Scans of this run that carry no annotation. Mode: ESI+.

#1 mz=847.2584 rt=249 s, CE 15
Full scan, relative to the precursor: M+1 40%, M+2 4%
435.124 (100), 436.127 (27), 417.113 (5), 355.115 (4), 437.126 (4), 259.092 (3), 337.105 (2), 437.138 (2), 301.095 (1), 301.104 (1)

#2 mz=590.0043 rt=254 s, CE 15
159.114 (100), 187.108 (18), 377.728 (17), 158.092 (14), 250.154 (14), 328.957 (14), 543.316 (14), 114.091 (13), 501.267 (12), 220.103 (12), 134.064 (11), 506.223 (11), 446.730 (11), 127.088 (11), 486.928 (11), 540.294 (11), 553.301 (11), 556.798 (11), 570.894 (11), 316.336 (11), 355.026 (11), 546.416 (11), 463.236 (10), 111.025 (10), 226.120 (10), 549.972 (10), 391.804 (10), 409.849 (9), 206.048 (9), 278.128 (9), 313.165 (9), 423.385 (9), 443.740 (9), 580.851 (9), 160.119 (9), 355.208 (9)

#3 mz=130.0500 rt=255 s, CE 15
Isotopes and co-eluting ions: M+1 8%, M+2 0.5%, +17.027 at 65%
129.063 (100), 130.063 (36)

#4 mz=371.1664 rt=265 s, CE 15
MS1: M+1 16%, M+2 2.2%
195.138 (100), 152.961 (90), 234.741 (63), 200.084 (62), 311.846 (60), 324.187 (60), 235.970 (57), 230.234 (55), 203.948 (54), 151.073 (53), 126.019 (51), 188.028 (49), 151.078 (48), 225.013 (48), 360.849 (47), 224.102 (46), 244.227 (42), 227.113 (42), 313.046 (41), 133.088 (40), 204.096 (40), 162.011 (39), 166.818 (39), 267.099 (39), 235.890 (38), 300.293 (38), 197.059 (37), 365.887 (37), 163.867 (36), 189.076 (36), 238.182 (36), 331.242 (36), 369.115 (36), 371.165 (36), 105.070 (35), 117.057 (35)

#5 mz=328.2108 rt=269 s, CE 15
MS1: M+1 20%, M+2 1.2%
328.211 (100), 209.874 (65), 144.102 (38), 210.151 (32), 128.879 (29), 109.101 (27), 165.173 (26), 200.029 (26), 245.893 (26), 185.066 (25), 208.913 (25), 140.055 (24), 283.108 (24), 108.872 (23), 165.069 (23), 115.965 (22), 126.921 (21), 207.073 (21), 167.105 (21), 252.130 (21), 171.117 (20), 114.090 (20), 220.090 (20), 168.082 (18), 268.093 (18), 283.170 (18), 125.098 (18), 136.998 (18), 185.893 (18), 270.824 (18), 108.047 (17), 146.160 (17), 229.875 (17), 108.128 (17), 150.104 (17), 184.795 (17)

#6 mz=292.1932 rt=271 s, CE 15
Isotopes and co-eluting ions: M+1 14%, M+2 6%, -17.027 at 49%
211.143 (100), 222.136 (94), 270.113 (89), 217.080 (81), 109.078 (77), 159.046 (77), 189.023 (77), 253.025 (70), 105.035 (64), 201.146 (62), 147.996 (60), 168.056 (55), 213.059 (55), 249.078 (55), 251.114 (55), 273.110 (55), 157.100 (51), 223.101 (51), 241.174 (51), 247.090 (51), 267.076 (51), 191.116 (49), 167.054 (49), 133.100 (48), 179.949 (47), 275.056 (47), 134.993 (45), 149.977 (45), 150.141 (45), 156.173 (45), 177.020 (45), 182.892 (43), 257.119 (43), 279.212 (43), 135.119 (40), 137.083 (40)

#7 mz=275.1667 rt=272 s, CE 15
201.047 (100), 132.906 (64), 150.913 (36), 151.921 (31), 149.907 (28), 133.911 (23), 157.103 (23), 167.917 (21), 267.105 (20), 233.100 (20), 163.976 (18), 142.950 (17), 157.898 (15), 195.071 (15), 113.942 (15), 131.049 (15), 172.861 (15), 211.073 (14), 137.061 (13), 144.994 (13), 203.107 (13), 168.925 (13), 155.087 (12), 182.909 (12), 174.904 (11), 199.075 (11), 200.055 (11), 167.043 (10), 105.031 (10), 128.064 (10), 140.902 (10), 156.006 (10), 158.927 (10), 189.021 (10), 202.120 (10), 203.070 (10)

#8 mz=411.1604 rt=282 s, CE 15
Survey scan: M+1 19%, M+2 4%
235.130 (100), 134.848 (23), 311.078 (22), 199.022 (20), 225.061 (19), 405.287 (16), 288.921 (13), 181.165 (12), 140.986 (11), 320.718 (11), 329.800 (11), 375.300 (10), 208.796 (10), 224.978 (10), 278.698 (10), 365.874 (10), 193.051 (9), 263.052 (9), 267.998 (9), 166.061 (9), 236.139 (9), 295.170 (9), 219.138 (9), 306.814 (9), 184.991 (8), 265.118 (8), 307.338 (8), 384.945 (8), 226.992 (8), 233.085 (8), 321.370 (8), 351.073 (8), 377.281 (8), 384.103 (8), 196.849 (8), 239.844 (8)

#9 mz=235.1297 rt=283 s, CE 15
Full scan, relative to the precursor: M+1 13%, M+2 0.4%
149.909 (100), 154.901 (55), 167.919 (54), 194.993 (46), 132.903 (41), 119.050 (40), 127.056 (40), 133.913 (38), 191.036 (34), 107.048 (30), 130.976 (29), 187.854 (29), 115.056 (29), 155.014 (27), 119.085 (26), 214.086 (26), 129.072 (25), 117.069 (21), 136.928 (21), 188.158 (21), 127.052 (21), 150.914 (20), 161.093 (20), 206.080 (20), 149.903 (20), 119.015 (19), 162.090 (19), 111.095 (18), 125.059 (17), 151.956 (17), 166.032 (17), 182.104 (17), 177.042 (16), 119.081 (14), 132.899 (10)

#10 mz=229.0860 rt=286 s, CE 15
150.914 (100), 132.901 (66), 198.065 (41), 145.101 (36), 114.960 (30), 174.101 (28), 149.909 (26), 167.047 (26), 116.977 (25), 131.986 (24), 203.073 (24), 114.955 (22), 218.013 (19), 130.910 (18), 202.080 (18), 118.063 (17), 120.080 (15), 159.982 (15), 167.920 (15)

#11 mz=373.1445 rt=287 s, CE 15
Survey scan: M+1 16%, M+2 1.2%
201.916 (100), 139.005 (93), 155.122 (75), 255.935 (71), 179.181 (69), 313.149 (56), 123.119 (54), 305.047 (49), 275.088 (46), 321.125 (46), 117.057 (44), 157.983 (44), 259.947 (44), 148.004 (41), 267.308 (39), 332.077 (36), 335.115 (36), 176.116 (34), 207.069 (34), 328.729 (34), 115.051 (33), 107.085 (32), 105.996 (31), 223.099 (31), 253.159 (31), 122.057 (29), 191.109 (29), 224.060 (29), 296.066 (29), 309.139 (29), 157.063 (27), 212.065 (27), 228.982 (27), 239.050 (27), 188.864 (27), 133.982 (25)

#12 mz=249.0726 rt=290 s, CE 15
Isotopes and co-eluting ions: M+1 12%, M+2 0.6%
149.906 (100), 132.904 (50), 167.917 (39), 163.047 (21), 151.946 (21), 150.915 (20), 192.910 (17), 240.175 (15), 169.011 (13), 105.071 (13), 187.057 (13), 231.081 (13), 137.059 (12), 190.930 (12), 222.752 (12), 241.052 (11), 192.022 (11), 137.839 (10), 162.074 (10), 203.107 (10), 137.976 (10), 165.209 (9), 191.934 (9), 174.921 (9), 170.106 (8), 147.818 (8), 160.051 (8), 162.931 (8), 114.060 (8), 119.087 (8), 128.061 (8), 201.125 (8), 133.007 (7), 142.075 (7), 161.055 (7), 233.105 (7)

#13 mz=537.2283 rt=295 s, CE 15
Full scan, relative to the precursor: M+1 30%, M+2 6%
361.197 (100), 362.201 (25), 343.186 (21), 344.186 (4), 387.270 (4), 299.128 (3), 461.256 (3), 334.742 (2), 360.181 (2), 125.103 (2), 353.825 (2), 244.900 (2), 407.449 (2), 476.982 (2), 300.133 (2), 455.387 (2), 537.225 (2), 142.076 (2), 476.233 (2), 481.700 (2), 189.092 (2), 200.967 (2), 390.094 (2), 242.065 (2), 497.187 (2), 245.155 (1), 287.093 (1), 157.061 (1), 418.034 (1), 437.159 (1), 363.201 (1), 251.273 (1), 363.177 (1), 412.453 (1), 266.063 (1), 357.911 (1)

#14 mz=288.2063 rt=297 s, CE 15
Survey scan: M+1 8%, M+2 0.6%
228.132 (100), 145.105 (84), 144.103 (73), 288.203 (65), 129.081 (53), 197.999 (53), 113.011 (42), 125.097 (42), 147.119 (41), 282.835 (41), 106.858 (39), 183.022 (38), 153.159 (36), 230.878 (35), 262.719 (34), 272.191 (32), 219.954 (31), 130.078 (28), 158.080 (28), 227.133 (28), 126.100 (27), 173.056 (26), 135.052 (25), 229.011 (25), 108.992 (24), 132.997 (24), 113.952 (24), 109.979 (23), 134.985 (23), 119.049 (22), 123.019 (22), 147.996 (22), 146.107 (22), 129.970 (22), 216.872 (22), 224.899 (22)

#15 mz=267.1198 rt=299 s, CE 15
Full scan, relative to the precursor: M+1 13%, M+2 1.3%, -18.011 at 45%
267.120 (100), 166.934 (13), 132.906 (11), 242.074 (10), 160.067 (10), 149.906 (9), 195.137 (9), 166.084 (8), 223.132 (8), 164.106 (8), 180.812 (7), 236.043 (7), 136.024 (7), 130.909 (7), 212.119 (6), 129.987 (6), 142.080 (6), 121.030 (6), 117.068 (6), 165.072 (6), 167.920 (6), 164.065 (5), 168.081 (5), 155.084 (5), 212.100 (5), 110.986 (5), 130.050 (5), 229.055 (5), 170.995 (5), 150.908 (4), 118.921 (4), 119.084 (4), 131.084 (4), 134.055 (4), 160.123 (4), 221.100 (4)

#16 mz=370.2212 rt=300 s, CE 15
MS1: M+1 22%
370.223 (100), 145.100 (85), 173.096 (64), 107.049 (43), 144.102 (32), 119.089 (31), 246.936 (28), 322.070 (28), 283.085 (21), 211.005 (21), 191.108 (19), 213.056 (19), 223.062 (18), 189.950 (16), 133.098 (16), 122.988 (16), 155.087 (16), 174.098 (15), 323.142 (15), 158.080 (14), 323.075 (14), 151.007 (13), 117.072 (13), 194.120 (12), 333.133 (12), 107.885 (11), 199.150 (11), 203.840 (11), 195.975 (11), 199.924 (11), 337.125 (11), 137.996 (10), 145.121 (10), 302.070 (10), 222.820 (10), 261.081 (10)

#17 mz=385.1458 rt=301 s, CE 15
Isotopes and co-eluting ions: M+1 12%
226.096 (100), 119.088 (73), 265.084 (66), 173.097 (59), 243.007 (59), 278.159 (57), 166.005 (43), 266.983 (43), 134.983 (41), 209.998 (41), 249.968 (41), 354.851 (39), 268.030 (36), 306.056 (36), 248.147 (34), 264.884 (34), 287.852 (34), 290.128 (30), 301.853 (30), 314.126 (30), 139.992 (29), 183.030 (29), 213.004 (29), 201.887 (27), 302.039 (27), 343.839 (27), 261.097 (25), 284.088 (25), 374.114 (25)

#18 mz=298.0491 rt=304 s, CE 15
137.973 (100), 178.158 (98), 170.997 (92), 160.117 (77), 173.920 (77), 195.071 (70), 155.083 (67), 145.017 (62), 166.025 (57), 198.065 (50), 249.993 (50), 165.003 (48), 195.059 (48), 156.888 (45), 159.117 (45), 164.023 (45), 255.098 (45), 132.922 (40), 295.143 (40), 110.104 (35), 123.117 (35), 124.987 (35), 149.023 (35), 178.995 (35), 192.997 (35), 195.066 (28)

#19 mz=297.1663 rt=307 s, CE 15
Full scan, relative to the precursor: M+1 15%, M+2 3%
114.983 (100), 166.934 (100), 136.989 (97), 219.076 (95), 132.972 (92), 140.996 (92), 177.063 (92), 239.057 (92), 294.959 (92), 185.031 (89), 221.054 (86), 236.953 (84), 284.132 (81), 236.173 (81), 148.990 (78), 183.994 (78), 144.960 (76), 170.096 (73), 228.885 (70), 167.035 (70), 297.163 (68), 109.032 (65), 149.904 (65), 235.149 (65), 265.023 (65), 283.056 (62), 148.925 (60), 148.015 (59), 149.025 (59), 168.977 (59), 112.967 (59), 208.084 (57), 213.938 (57), 225.119 (57), 139.044 (54), 176.882 (54)

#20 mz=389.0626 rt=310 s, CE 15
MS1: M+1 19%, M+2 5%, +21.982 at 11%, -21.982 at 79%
389.064 (100), 149.021 (25), 349.064 (23), 170.970 (21), 283.142 (20), 356.954 (14), 350.319 (13), 282.835 (11), 341.895 (11), 281.078 (10), 282.104 (9), 281.071 (9), 243.155 (8), 136.119 (8), 183.019 (7), 358.271 (7), 376.254 (7), 190.980 (7), 205.999 (6), 352.396 (6), 302.297 (6), 323.039 (6), 342.756 (6), 386.055 (6), 291.295 (5), 292.052 (5), 307.671 (5), 192.904 (5), 213.984 (5), 217.092 (5), 232.977 (5), 329.823 (5), 381.721 (5), 169.845 (5), 227.944 (5), 233.010 (5)

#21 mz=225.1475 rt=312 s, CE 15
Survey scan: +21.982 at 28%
225.147 (100), 197.059 (37), 128.063 (36), 117.069 (33), 147.994 (28), 109.068 (24), 168.078 (24), 151.043 (24), 195.102 (21), 142.932 (17), 165.128 (17), 186.087 (17), 125.057 (16), 132.902 (16), 178.093 (16), 134.096 (15), 151.037 (14), 103.008 (14), 132.996 (14), 107.085 (14), 166.930 (14), 178.117 (13), 214.085 (12), 114.939 (11), 123.011 (11), 150.917 (11), 184.096 (11), 161.999 (11)

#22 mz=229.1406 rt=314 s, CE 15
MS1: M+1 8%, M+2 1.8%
229.142 (100), 150.914 (52), 105.116 (40), 132.902 (36), 179.939 (31), 109.081 (28), 134.033 (28), 187.146 (27), 144.082 (22), 132.906 (22), 186.225 (22), 217.256 (22), 114.973 (21), 117.973 (21), 143.087 (21), 175.190 (21), 102.107 (20), 116.144 (20), 160.208 (20), 170.096 (20), 118.072 (19), 219.973 (19), 131.051 (19), 181.072 (18), 206.253 (18), 219.034 (17), 124.057 (16), 137.940 (16), 168.924 (16), 227.031 (16), 126.988 (16), 105.891 (15), 114.956 (15), 134.923 (15), 155.082 (15), 156.092 (15)

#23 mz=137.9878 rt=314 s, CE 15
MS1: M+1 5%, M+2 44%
107.164 (100)

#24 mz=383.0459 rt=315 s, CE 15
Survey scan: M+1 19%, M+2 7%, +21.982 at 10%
333.179 (100), 328.954 (98), 173.097 (90), 151.923 (88), 279.877 (81), 355.054 (81), 209.119 (75), 247.838 (71), 281.858 (71), 288.833 (71), 234.867 (69), 164.953 (67), 136.924 (58), 157.047 (58), 204.830 (58), 211.169 (58), 337.914 (56), 217.865 (52), 235.882 (50), 259.808 (50), 266.801 (50), 339.118 (50), 161.094 (48), 163.976 (48), 189.022 (48), 292.087 (48), 303.126 (48), 233.861 (46), 108.009 (44), 273.858 (44), 302.906 (44), 187.145 (42), 204.022 (40), 253.008 (40), 325.148 (38), 161.006 (37)

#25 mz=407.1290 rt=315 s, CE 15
233.116 (100), 233.026 (58), 407.126 (46), 275.055 (44), 127.008 (38), 233.143 (37), 329.805 (37), 259.039 (35), 192.986 (34), 367.044 (34), 231.097 (33), 287.793 (33), 159.040 (30), 135.026 (29), 321.063 (29), 107.953 (28), 197.991 (27), 331.837 (27), 298.156 (26), 342.115 (26), 201.057 (25), 131.051 (25), 240.957 (24), 110.977 (24), 252.169 (24), 264.934 (24), 289.042 (24), 144.059 (24), 322.219 (23), 391.209 (23), 243.170 (22), 126.948 (21), 112.992 (21), 174.021 (20), 249.790 (20), 235.019 (19)

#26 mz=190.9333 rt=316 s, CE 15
131.963 (100), 134.894 (97), 145.099 (91), 117.069 (84), 178.078 (66), 116.932 (50), 135.092 (47), 148.075 (47), 172.096 (47)

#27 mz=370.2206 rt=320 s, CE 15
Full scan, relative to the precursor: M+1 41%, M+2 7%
195.134 (100), 135.118 (48), 240.080 (46), 364.667 (45), 195.034 (43), 370.220 (40), 175.112 (37), 306.990 (37), 297.167 (36), 179.017 (34), 298.083 (32), 285.085 (31), 111.079 (31), 174.986 (28), 224.949 (28), 252.720 (27), 151.075 (23), 205.124 (23), 297.175 (23), 179.981 (22), 107.084 (21), 190.011 (21), 298.979 (20), 154.007 (20), 178.798 (20), 192.016 (20), 195.047 (20), 351.134 (20), 135.123 (19), 144.102 (18), 248.049 (18), 307.040 (18), 347.848 (18), 157.911 (17), 236.086 (17), 107.045 (17)

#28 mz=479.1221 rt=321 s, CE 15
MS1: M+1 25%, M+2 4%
303.089 (100), 479.122 (38), 153.021 (31), 304.095 (23), 165.020 (17), 363.106 (8), 285.075 (8), 321.099 (7), 259.099 (7), 304.086 (6), 151.074 (6), 157.100 (6), 109.033 (5), 302.890 (4), 190.025 (3), 289.946 (3), 254.048 (3), 343.967 (3), 229.054 (3), 247.068 (3), 320.246 (3), 183.035 (3), 167.088 (3), 242.218 (3), 295.117 (3), 397.100 (3), 347.135 (3), 211.042 (3), 265.005 (3), 291.072 (3), 113.023 (2), 191.039 (2), 154.028 (2), 121.035 (2), 301.071 (2), 199.810 (2)

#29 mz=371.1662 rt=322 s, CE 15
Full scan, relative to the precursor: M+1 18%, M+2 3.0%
371.163 (100), 195.137 (93), 196.141 (19), 297.169 (17), 201.032 (14), 181.852 (12), 353.428 (12), 116.934 (10), 139.046 (9), 297.685 (9), 204.923 (9), 218.038 (9), 307.761 (8), 309.077 (8), 272.991 (8), 281.000 (8), 107.083 (7), 119.084 (7), 135.073 (7), 306.207 (7), 191.196 (7), 133.982 (7), 141.858 (7), 292.999 (7), 340.901 (7), 351.764 (7), 137.132 (7), 134.043 (7), 184.050 (7), 234.147 (7), 343.156 (7), 152.081 (6), 326.079 (6), 212.059 (6), 356.118 (6), 189.970 (6)

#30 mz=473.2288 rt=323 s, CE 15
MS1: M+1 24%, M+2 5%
473.228 (100), 251.126 (49), 297.164 (17), 144.101 (15), 274.109 (13), 130.086 (8), 296.183 (8), 130.048 (7), 159.117 (6), 122.024 (6), 177.111 (5), 183.062 (5), 121.101 (5), 131.085 (5), 388.144 (5), 217.844 (5), 390.048 (5), 344.186 (5), 167.106 (4), 107.086 (4), 274.064 (4), 279.145 (4), 298.167 (4), 312.237 (4), 113.005 (4), 113.043 (4), 352.092 (4), 406.651 (4), 126.987 (4), 164.035 (3), 395.864 (3), 434.412 (3), 204.078 (3), 208.052 (3), 257.102 (3), 405.136 (3)

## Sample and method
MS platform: Waters SYNAPT G2-S
